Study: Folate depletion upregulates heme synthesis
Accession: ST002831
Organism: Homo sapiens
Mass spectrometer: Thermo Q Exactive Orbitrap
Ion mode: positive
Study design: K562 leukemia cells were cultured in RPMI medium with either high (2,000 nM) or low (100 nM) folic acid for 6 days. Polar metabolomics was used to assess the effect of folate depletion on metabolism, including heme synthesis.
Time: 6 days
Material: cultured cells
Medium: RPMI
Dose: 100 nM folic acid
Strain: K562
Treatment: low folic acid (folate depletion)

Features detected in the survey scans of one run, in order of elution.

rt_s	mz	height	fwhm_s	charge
302	240.098	3.4e5	24	-
302	224.067	1.4e5	26	-
302	281.124	1.3e5	9	-
302	331.114	1.2e5	28	-
302	491.051	1.0e5	11	-
304	125.035	6.4e5	20	-
304	264.048	3.5e5	28	-
304	143.155	1.6e5	48	-
304	187.024	1.5e5	26	-
304	187.108	1.3e5	30	-
304	261.121	1.3e5	20	-
304	88.076	1.3e5	85	-
304	363.140	1.3e5	13	-
304	209.154	1.2e5	41	-
304	201.100	1.0e5	11	-
304	286.104	9.5e4	13	-
306	318.102	8.0e5	30	-
306	248.014	6.3e5	30	-
306	282.118	5.5e5	37	-
306	147.077	5.1e5	33	-
306	379.028	4.1e5	22	-
306	160.061	3.6e5	28	-
306	201.078	3.5e5	15	-
306	305.061	3.1e5	33	-
306	284.124	2.7e5	22	-
306	139.062	2.3e5	15	-
306	255.098	2.3e5	33	-
306	324.093	1.9e5	39	-
306	206.066	1.9e5	54	-
306	509.061	1.7e5	20	-
306	328.066	1.7e5	50	-
306	284.077	1.5e5	33	-
306	119.086	1.4e5	59	-
306	159.048	1.2e5	20	-
306	315.119	1.1e5	20	-
306	300.119	1.1e5	20	-
306	304.066	1.1e5	20	-
306	197.045	1.1e5	22	-
308	374.072	1.1e6	35	1
308	261.108	1.0e6	61	1
308	204.051	9.5e5	26	-
308	379.099	6.2e5	28	-
308	165.019	5.8e5	26	-
308	407.130	4.8e5	24	1
308	318.082	4.8e5	56	-
308	344.061	3.6e5	33	-
308	169.061	3.5e5	24	-
308	384.054	3.5e5	24	-
308	245.077	3.2e5	41	-
308	215.055	2.7e5	22	-
308	116.034	2.4e5	24	-
308	201.097	2.1e5	13	-
308	283.045	1.5e5	35	-
308	329.115	1.4e5	11	-
308	395.002	1.2e5	9	-
308	85.029	1.1e5	15	-
308	228.098	9.8e4	9	-
308	126.055	9.3e4	11	-
310	120.066	1.1e6	28	-
310	402.103	1.0e6	24	1
310	357.045	8.3e5	28	1
310	309.072	5.1e5	22	-
310	362.072	4.6e5	33	-
310	256.093	3.5e5	100	-
310	103.039	2.7e5	28	-
310	164.035	2.2e5	52	-
310	377.119	1.9e5	30	-
310	282.109	1.5e5	22	-
310	233.077	1.5e5	35	-
310	310.114	1.2e5	20	-
310	316.103	1.2e5	17	-
310	340.065	1.2e5	26	-
310	214.035	1.2e5	11	-
312	319.114	5.6e5	20	-
312	274.054	4.0e5	22	-
312	279.060	1.5e5	26	-
312	286.140	1.4e5	28	-
312	267.047	1.4e5	28	-
312	330.060	1.3e5	24	-
312	430.120	1.3e5	15	-
312	312.119	1.0e5	20	-
312	217.107	9.7e4	9	-
312	316.178	9.4e4	13	-
312	109.101	9.2e4	20	-
315	232.082	4.6e5	28	-
315	297.129	2.8e5	17	-
315	200.176	2.2e5	17	-
315	258.098	1.2e5	91	-
315	234.185	1.2e5	93	-
315	343.077	1.1e5	20	-
315	286.056	1.1e5	11	-
315	180.030	1.0e5	17	-
317	252.072	1.3e6	35	1
317	226.119	8.4e5	26	-
317	223.083	7.2e5	30	-
317	184.072	5.4e5	30	-
317	137.071	4.5e5	24	-
317	152.071	3.1e5	17	-
317	142.050	3.1e5	91	-
317	434.093	3.0e5	35	-
317	174.090	2.6e5	15	-
317	250.140	2.4e5	17	-
317	173.100	2.1e5	9	-
317	269.077	2.0e5	56	-
317	231.050	1.7e5	24	-
317	214.181	1.5e5	13	-
317	187.127	1.1e5	22	-
317	277.180	1.1e5	22	-
317	173.082	1.1e5	13	-
319	218.066	8.3e5	22	-
319	166.050	5.9e5	67	-
319	202.071	5.8e5	22	-
319	113.035	5.6e5	17	-
319	217.119	4.1e5	61	-
319	173.085	3.1e5	15	-
319	346.075	2.8e5	48	-
319	333.093	2.6e5	41	-
319	188.092	2.6e5	24	-
319	140.082	2.4e5	24	-
319	132.096	1.9e5	13	-
319	199.089	1.8e5	9	-
319	82.053	1.3e5	11	-
319	417.067	1.2e5	19	-
319	383.072	1.2e5	15	-
319	201.040	1.1e5	11	-
321	213.051	3.0e5	33	-
321	309.101	2.8e5	24	-
321	336.093	2.3e5	76	-
321	217.097	2.3e5	19	-
321	213.040	1.8e5	22	-
321	95.060	1.7e5	35	-
321	111.051	1.6e5	13	-
321	156.085	1.3e5	13	-
321	375.104	1.1e5	15	-
321	285.108	1.1e5	11	-
321	111.059	1.1e5	11	-
323	144.066	1.3e6	17	-
323	83.061	5.5e5	13	-
323	250.092	5.1e5	39	-
323	493.167	3.8e5	19	-
323	383.166	3.4e5	19	-
323	336.177	3.2e5	13	-
323	112.053	2.5e5	13	-
323	304.151	2.4e5	13	-
323	346.054	1.8e5	17	-
323	233.040	1.8e5	13	-
323	210.040	1.7e5	50	-
323	203.184	1.1e5	11	-
325	330.080	9.9e5	35	1
325	92.110	9.3e5	17	-
325	306.082	8.2e5	46	-
325	288.072	3.7e5	30	-
325	488.141	3.5e5	22	-
325	252.108	2.5e5	30	-
325	220.113	2.2e5	41	-
325	133.099	2.1e5	15	-
325	390.176	2.0e5	17	-
325	243.170	2.0e5	17	-
325	149.064	1.7e5	30	-
325	210.197	1.6e5	80	-
325	313.067	1.5e5	35	-
325	209.092	1.4e5	15	-
325	175.072	1.4e5	19	-
325	548.162	1.2e5	11	-
325	814.632	1.1e5	19	-
325	152.035	1.1e5	26	-
325	810.599	1.0e5	9	-
325	455.188	1.0e5	9	-
325	113.107	1.0e5	9	-
325	171.138	9.1e4	46	-
328	276.072	5.6e5	46	-
328	132.107	4.0e5	15	-
328	193.090	2.8e5	24	-
328	88.039	1.8e5	35	-
328	138.116	1.8e5	13	-
328	86.099	1.5e5	13	-
328	425.301	1.5e5	17	-
328	132.143	1.3e5	11	-
328	415.170	1.2e5	15	-
328	195.038	9.8e4	11	-
330	159.077	1.2e6	17	1
330	154.050	6.3e5	28	-
330	132.097	4.4e5	17	-
330	276.156	2.2e5	13	-
330	227.067	1.9e5	85	-
330	421.109	1.3e5	20	-
330	307.086	1.1e5	9	-
332	259.103	7.7e5	17	-
332	172.061	3.8e5	56	-
332	222.097	3.6e5	41	-
332	236.023	3.4e5	37	-
332	145.061	2.5e5	15	-
332	230.114	2.4e5	22	-
332	154.061	2.1e5	22	-
332	288.108	1.7e5	17	-
332	127.062	1.4e5	17	-
332	167.043	1.3e5	13	-
332	132.110	1.2e5	11	-
332	221.999	1.2e5	28	-
332	270.061	1.1e5	43	-
